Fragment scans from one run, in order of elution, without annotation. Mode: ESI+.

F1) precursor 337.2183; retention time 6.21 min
ABUNDANT [>33%]: 149.0919	194.1270	235.1278	236.1323	263.1599 | LESS ABUNDANT [8-33%]: 137.0607	145.1004	150.0952	153.0563	163.1001	165.0896	169.1294	193.1221	195.1428	196.1359	205.0794	223.1245	250.1473	269.1483	298.2760	319.2226	320.2261

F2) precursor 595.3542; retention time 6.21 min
ABUNDANT [>33%]: 105.0689	137.1306	210.9817	257.1413	275.1472	277.1748	293.2033	320.8745	331.1743	332.9806	337.0426	338.2459	374.8710	439.8923	443.1671	462.0819	463.9664	505.9253	509.2691	553.0046	557.3003	593.3407

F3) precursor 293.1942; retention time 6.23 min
ABUNDANT [>33%]: 160.1319 | LESS ABUNDANT [8-33%]: 133.0962	139.1053	143.9928	149.0221	158.9667	173.1256	184.9867	188.0967	198.1224	209.8966	214.9150	232.9583	235.0500	248.2169	249.0926	250.2310	267.8640	273.1048	273.2199	277.2154	279.1375

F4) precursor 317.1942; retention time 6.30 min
ABUNDANT [>33%]: 315.1135	315.2246 | LESS ABUNDANT [8-33%]: 105.0284	110.1126	140.9117	156.1079	158.9308	187.0471	189.0205	196.9530	202.0867	206.1102	239.1015	241.1000	248.9103	271.2200	272.1944	276.3047	279.2306	280.2226	293.0848	315.1534

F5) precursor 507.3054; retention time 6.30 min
ABUNDANT [>33%]: 135.0043	147.0710	171.0628	177.1027	199.1210	200.0996	201.0721	254.1409	305.1637	311.2928	320.1627	381.1827	419.1458	421.2240	423.2307	444.8711	462.8621	464.2678	467.8213	505.3403

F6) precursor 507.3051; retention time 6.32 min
ABUNDANT [>33%]: 109.0977	111.0376	143.0984	155.0601	171.0639	185.0759	200.1079	243.1129	243.1346	256.9088	288.9117	317.2416	320.8394	336.1996	353.1859	369.1630	381.1747	421.2193	457.1414	461.3300	468.9840	486.3622

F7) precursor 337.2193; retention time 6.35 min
ABUNDANT [>33%]: 177.1241 | LESS ABUNDANT [8-33%]: 165.0882	195.1325	319.2240	320.2264 | LOW ABUNDANCE [<8%]: 125.1335	127.1095	135.0890	139.0346	176.1223	178.1247	195.0989	197.0477	208.1466	213.0889	221.1128	224.1358	235.1365	236.1219	257.1926	261.2173	279.2268

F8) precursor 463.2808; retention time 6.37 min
ABUNDANT [>33%]: 95.0515	128.0403	139.0066	155.1001	156.1352	171.0627	217.0703	223.0972	232.1228	263.1837	288.9455	290.1512	321.0641	322.9714	323.0716	343.8853	348.1282	348.9048	359.2174	371.8832	379.1537	407.8454

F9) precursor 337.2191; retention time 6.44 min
ABUNDANT [>33%]: 207.0990 | LESS ABUNDANT [8-33%]: 208.1022 | LOW ABUNDANCE [<8%]: 319.2257

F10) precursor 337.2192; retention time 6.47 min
ABUNDANT [>33%]: 207.0978 | LESS ABUNDANT [8-33%]: 208.0977	319.2234	335.1798 | LOW ABUNDANCE [<8%]: 205.1624	279.2302	296.2533

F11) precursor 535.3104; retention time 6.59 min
ABUNDANT [>33%]: 237.1475	332.2184	465.3044 | LESS ABUNDANT [8-33%]: 151.1100	165.1274	176.0656	208.0941	238.1449	250.2084	255.9397	258.2919	305.0381	310.2363	336.1678	347.1186	399.9410	415.9971	464.2924	487.7500	527.2230	532.3358	532.4000

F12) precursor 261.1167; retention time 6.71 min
ABUNDANT [>33%]: 140.9871	150.0548	204.9685	217.1174	221.9984	227.0866	252.1360	258.2791	259.1851	259.2865 | LESS ABUNDANT [8-33%]: 162.9707	197.9736	219.9332	221.1451	259.0739

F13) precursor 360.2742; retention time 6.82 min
ABUNDANT [>33%]: 328.2629 | LESS ABUNDANT [8-33%]: 105.0680	329.2652	330.2699 | LOW ABUNDANCE [<8%]: 69.0275	103.0539	106.0742	119.0857	120.0826	122.0941	123.1070	133.0934	148.0731	149.0935	162.1259	204.1433	207.1755	222.2005	263.1484	274.1815	329.2150	357.2039

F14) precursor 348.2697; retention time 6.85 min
ABUNDANT [>33%]: 107.0842	151.0953	236.1282	257.0395	269.2075	271.2000	276.9897	309.2076	311.1556	318.1568	346.1597 | LESS ABUNDANT [8-33%]: 133.0914	191.1002	233.1130	234.8576	261.1371	344.6829

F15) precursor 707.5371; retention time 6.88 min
ABUNDANT [>33%]: 348.2838	382.2690	383.2715 | LESS ABUNDANT [8-33%]: 384.2819 | LOW ABUNDANCE [<8%]: 145.0599	326.9002	349.2903	380.2368

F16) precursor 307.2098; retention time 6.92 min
ABUNDANT [>33%]: 149.0238	305.1599 | LESS ABUNDANT [8-33%]: 129.9915	200.8549	261.1793	267.8998	275.2075	305.1104

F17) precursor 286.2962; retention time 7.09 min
ABUNDANT [>33%]: 268.3030	284.3306 | LESS ABUNDANT [8-33%]: 48.9272	80.8827	107.0844	158.1138	191.1445	211.0372	213.0632	216.1774	220.9284	233.0465	244.8916	250.9053	262.2903	266.2670	268.2616	269.3156	282.8176	284.1648	284.2319	284.2953

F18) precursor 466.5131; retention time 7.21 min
ABUNDANT [>33%]: 127.0761	135.0019	158.9659	190.8749	232.9279	242.2356	242.2829	243.9424	265.9649	326.3794	332.9452	361.2289	385.1891	423.1488	424.2017	463.2647	463.7832	464.2377	464.3063

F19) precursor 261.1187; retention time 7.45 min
ABUNDANT [>33%]: 132.9813	179.8602	179.9643	192.9401	212.1141	220.9472	258.2762	259.0715	259.2870

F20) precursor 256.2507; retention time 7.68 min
ABUNDANT [>33%]: 107.0431	121.1032	124.0827	125.0357	130.1208	133.1236	146.0084	157.1266	167.1441	181.1598	185.1328	186.1308	195.1331	195.9096	207.1659	213.8831	213.9152	224.0884	233.8613	235.1781	239.1511	254.1599

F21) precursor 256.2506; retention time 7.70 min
ABUNDANT [>33%]: 97.1021	132.0078	133.0917	135.1200	145.9292	153.1307	157.1268	158.1515	171.0994	179.1004	186.1718	187.0473	189.0836	189.1668	205.2027	207.1404	207.1719	237.1145	239.9765	250.9433

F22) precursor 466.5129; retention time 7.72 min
ABUNDANT [>33%]: 173.0757	174.9372	197.1177	226.9398	233.9008	242.2509	242.2881	285.8748	372.2634	395.1908	397.0606	399.1058	407.2146	423.1526	427.2774	457.7885	463.2874	463.7776	464.2820	464.7779

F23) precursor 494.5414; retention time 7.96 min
ABUNDANT [>33%]: 95.0920	155.1416	156.1099	177.1154	179.1423	190.1710	203.1230	220.9288	221.1498	226.9479	227.0502	270.3086	288.9124	369.1163	463.2805	491.3082 | LESS ABUNDANT [8-33%]: 158.0958	158.9629	183.0610	301.1738	346.8881	379.2071

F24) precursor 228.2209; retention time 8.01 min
ABUNDANT [>33%]: 105.9298	128.9484	129.9732	137.1005	140.9942	143.9615	145.9334	146.9260	158.9556	163.9402	169.0846	169.1208	174.1088	178.1104	184.9892	186.9527	197.1008	204.9828	215.0372	218.9808	221.1451

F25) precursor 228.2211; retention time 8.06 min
ABUNDANT [>33%]: 97.1001	98.9604	100.9284	128.9500	135.9449	141.9556	143.9307	144.0000	145.9292	151.1127	158.9647	163.9400	167.1056	169.1082	186.9575	194.1323	204.9746	212.1316	226.1731

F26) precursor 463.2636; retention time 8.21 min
ABUNDANT [>33%]: 270.3253	307.0192	383.1597	393.2009	406.1625	456.0224	461.2936

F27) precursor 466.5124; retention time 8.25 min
ABUNDANT [>33%]: 225.0156	226.9575	237.1629	243.9353	270.3253	271.9082	306.7646	330.9101	334.9523	351.1648	351.8551	433.2510	463.2744	463.3709	463.7768	464.3072 | LESS ABUNDANT [8-33%]: 276.9166	319.8665	321.1708	329.6911	383.3155	418.8557

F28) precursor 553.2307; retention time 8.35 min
ABUNDANT [>33%]: 551.3549 | LESS ABUNDANT [8-33%]: 140.9540	156.0779	191.0919	223.1327	226.9516	234.9245	261.9417	277.9544	294.8965	309.1364	328.9616	354.8372	369.9701	379.2077	411.8706	418.8657	419.1873	468.9233	483.1409	509.4014	551.2840

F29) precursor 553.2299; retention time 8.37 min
ABUNDANT [>33%]: 551.3489 | LESS ABUNDANT [8-33%]: 203.0865	221.1157	226.9501	265.9679	318.9384	353.3169	358.9435	367.2076	401.1442	409.2373	418.8765	419.1796	420.1770	438.9960	465.8211	513.4033	516.2303	521.7942	533.2916	535.3068	550.4901

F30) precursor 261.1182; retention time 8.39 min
ABUNDANT [>33%]: 115.9719	129.9846	214.9848	245.0252	259.0807	259.1071	259.2844

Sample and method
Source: Cyanobacteria
MS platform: maXis
Preparation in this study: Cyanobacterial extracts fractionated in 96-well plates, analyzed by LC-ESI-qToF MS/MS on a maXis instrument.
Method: LC-ESI-qToF MS/MS, maXis
Study: Cyanobacteria
Repository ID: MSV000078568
